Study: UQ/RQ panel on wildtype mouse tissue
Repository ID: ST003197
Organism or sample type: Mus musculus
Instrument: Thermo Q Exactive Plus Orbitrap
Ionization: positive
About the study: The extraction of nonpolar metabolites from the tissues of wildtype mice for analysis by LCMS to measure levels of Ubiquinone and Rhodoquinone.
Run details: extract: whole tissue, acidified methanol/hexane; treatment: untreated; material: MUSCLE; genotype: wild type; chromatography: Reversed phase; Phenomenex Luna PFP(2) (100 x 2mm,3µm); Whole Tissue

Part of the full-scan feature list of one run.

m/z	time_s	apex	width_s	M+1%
656.504	336	2.7e4	14	-
602.600	336	2.5e4	41	-
860.714	336	2.2e4	5	-
965.707	337	4.3e4	7	-
786.598	337	3.7e4	38	-
969.724	337	3.5e4	4	-
827.583	337	2.7e4	6	-
617.500	337	2.1e4	14	-
751.506	338	2.2e4	10	-
828.607	339	2.6e4	18	-
689.486	339	2.5e4	11	-
837.586	339	3.6e4	20	-
774.561	339	3.0e4	12	-
977.707	339	2.2e4	14	-
904.641	339	2.1e4	6	-
762.564	339	2.1e4	20	-
652.662	340	5.1e4	9	52
890.661	341	4.8e4	8	-
731.418	341	3.5e4	6	-
796.642	341	3.4e4	9	-
880.632	341	3.4e4	15	-
916.809	341	3.7e4	4	-
877.609	341	2.7e4	18	-
821.594	341	2.5e4	10	-
831.628	341	2.4e4	14	-
666.450	341	2.3e4	5	-
814.641	342	4.5e4	9	-
902.690	342	4.1e4	7	-
947.692	342	3.9e4	5	-
864.618	342	3.7e4	5	-
811.581	342	3.7e4	7	-
965.720	342	3.5e4	30	-
755.571	342	3.5e4	20	-
609.351	342	2.4e4	31	40
775.446	342	2.4e4	47	-
812.645	342	2.4e4	11	-
768.605	342	2.2e4	18	-
649.441	343	5.2e4	12	-
813.619	343	4.5e4	17	-
771.607	343	2.9e4	12	-
792.546	343	2.8e4	4	-
674.503	343	2.6e4	15	-
749.537	343	2.6e4	6	-
810.545	343	2.6e4	22	-
745.507	343	2.3e4	4	-
843.722	343	5.0e4	28	-
957.696	343	3.8e4	7	-
655.392	343	3.4e4	6	-
784.617	343	2.7e4	28	-
723.504	343	2.3e4	10	-
879.755	343	2.3e4	6	-
651.446	344	2.3e4	22	-
774.434	344	4.5e4	12	-
864.767	345	4.5e4	8	-
737.495	345	3.1e4	7	-
844.726	345	2.9e4	11	-
629.605	345	2.7e4	24	-
733.544	345	2.6e4	4	57
692.484	345	2.1e4	28	-
803.609	346	4.2e4	45	-
675.492	346	4.1e4	12	-
846.622	346	2.4e4	13	-
795.542	346	2.1e4	12	-
767.521	346	2.1e4	12	-
757.577	347	3.8e4	8	-
809.559	347	2.7e4	9	-
903.678	347	5.3e4	4	63
963.730	347	4.6e4	10	58
950.679	347	4.3e4	15	-
802.611	347	4.1e4	56	-
843.696	347	4.1e4	7	-
679.475	347	4.0e4	10	-
675.500	347	3.9e4	14	-
827.605	347	3.9e4	14	-
753.497	347	3.9e4	33	-
825.591	347	3.7e4	15	38
707.475	347	3.6e4	40	-
769.603	347	3.5e4	12	-
864.611	347	3.5e4	7	-
783.575	347	3.2e4	6	-
771.609	347	3.2e4	8	-
877.627	347	3.2e4	6	-
721.491	347	3.0e4	99	-
993.701	347	2.8e4	19	-
674.494	347	2.8e4	5	-
705.509	347	2.7e4	36	-
851.605	347	2.6e4	5	-
637.394	347	2.6e4	44	-
633.421	347	2.1e4	3	-
848.632	347	2.1e4	30	-
743.556	347	2.1e4	7	-
970.726	348	5.3e4	7	-
785.584	348	4.6e4	5	-
683.429	348	4.1e4	6	-
829.620	348	3.4e4	12	-
845.622	348	3.0e4	10	-
983.679	348	2.7e4	7	-
656.502	348	2.5e4	107	-
745.529	348	2.1e4	7	-
662.435	348	2.1e4	6	-
